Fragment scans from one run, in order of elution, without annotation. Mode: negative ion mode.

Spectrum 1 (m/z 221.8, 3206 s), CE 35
│ m/z │ Relative │
│ 118.8 │ 41 │
│ 123.7 │ 39 │
│ 153.1 │ 64 │
│ 177.1 │ 85 │
│ 177.9 │ 44 │
│ 184.8 │ 74 │
│ 203.1 │ 99 │
│ 203.9 │ 1000 │
│ 205.0 │ 278 │
│ 221.7 │ 332 │

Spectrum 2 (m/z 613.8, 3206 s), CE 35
│ m/z │ Relative │
│ 440.3 │ 206 │
│ 487.3 │ 313 │
│ 506.4 │ 165 │
│ 517.2 │ 747 │
│ 530.4 │ 172 │
│ 545.9 │ 461 │
│ 567.9 │ 1000 │
│ 569.8 │ 230 │
│ 595.2 │ 279 │
│ 596.2 │ 973 │

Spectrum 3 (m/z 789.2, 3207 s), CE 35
│ m/z │ Relative │
│ 418.4 │ 353 │
│ 549.5 │ 394 │
│ 638.9 │ 415 │
│ 650.6 │ 297 │
│ 660.6 │ 293 │
│ 689.2 │ 273 │
│ 701.5 │ 1000 │
│ 744.0 │ 326 │
│ 757.2 │ 823 │
│ 786.7 │ 478 │

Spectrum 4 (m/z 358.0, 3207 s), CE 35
│ m/z │ Relative │
│ 157.1 │ 25 │
│ 261.3 │ 30 │
│ 311.1 │ 33 │
│ 311.9 │ 53 │
│ 314.1 │ 63 │
│ 320.0 │ 25 │
│ 322.1 │ 1000 │
│ 339.2 │ 351 │
│ 340.2 │ 110 │
│ 341.3 │ 38 │

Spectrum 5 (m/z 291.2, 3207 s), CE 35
│ m/z │ Relative │
│ 213.3 │ 50 │
│ 229.1 │ 60 │
│ 231.1 │ 76 │
│ 237.4 │ 52 │
│ 244.9 │ 55 │
│ 246.9 │ 162 │
│ 255.3 │ 123 │
│ 261.1 │ 88 │
│ 272.6 │ 230 │
│ 273.2 │ 1000 │

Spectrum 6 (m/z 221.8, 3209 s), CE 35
│ m/z │ Relative │
│ 127.8 │ 45 │
│ 160.9 │ 45 │
│ 177.4 │ 122 │
│ 186.0 │ 48 │
│ 193.1 │ 217 │
│ 201.3 │ 60 │
│ 203.3 │ 259 │
│ 203.9 │ 1000 │
│ 205.0 │ 175 │
│ 222.1 │ 94 │

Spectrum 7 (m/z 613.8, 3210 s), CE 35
│ m/z │ Relative │
│ 287.4 │ 532 │
│ 540.5 │ 587 │
│ 545.0 │ 686 │
│ 567.0 │ 1000 │
│ 568.1 │ 620 │
│ 570.0 │ 356 │
│ 591.4 │ 414 │
│ 595.7 │ 991 │
│ 597.1 │ 401 │
│ 604.3 │ 547 │

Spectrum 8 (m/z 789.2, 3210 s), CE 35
│ m/z │ Relative │
│ 417.4 │ 529 │
│ 418.4 │ 252 │
│ 474.1 │ 171 │
│ 636.3 │ 159 │
│ 651.9 │ 349 │
│ 701.5 │ 1000 │
│ 743.0 │ 837 │
│ 747.0 │ 326 │
│ 770.6 │ 659 │
│ 771.6 │ 172 │

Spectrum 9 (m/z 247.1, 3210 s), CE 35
│ m/z │ Relative │
│ 203.0 │ 31 │
│ 229.2 │ 1000 │
│ 231.1 │ 42 │

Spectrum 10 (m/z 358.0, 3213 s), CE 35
│ m/z │ Relative │
│ 243.0 │ 21 │
│ 274.8 │ 23 │
│ 311.4 │ 119 │
│ 320.1 │ 21 │
│ 322.1 │ 1000 │
│ 323.0 │ 30 │
│ 339.4 │ 151 │
│ 340.4 │ 46 │
│ 341.1 │ 51 │
│ 342.7 │ 25 │

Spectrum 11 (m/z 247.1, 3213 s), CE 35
│ m/z │ Relative │
│ 203.1 │ 25 │
│ 211.0 │ 43 │
│ 229.2 │ 1000 │

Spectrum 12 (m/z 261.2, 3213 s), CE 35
│ m/z │ Relative │
│ 215.1 │ 31 │
│ 217.1 │ 38 │
│ 243.1 │ 1000 │

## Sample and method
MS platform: LTQ-FT (Thermo Fisher Scientific)
Sample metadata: blank injection
Title: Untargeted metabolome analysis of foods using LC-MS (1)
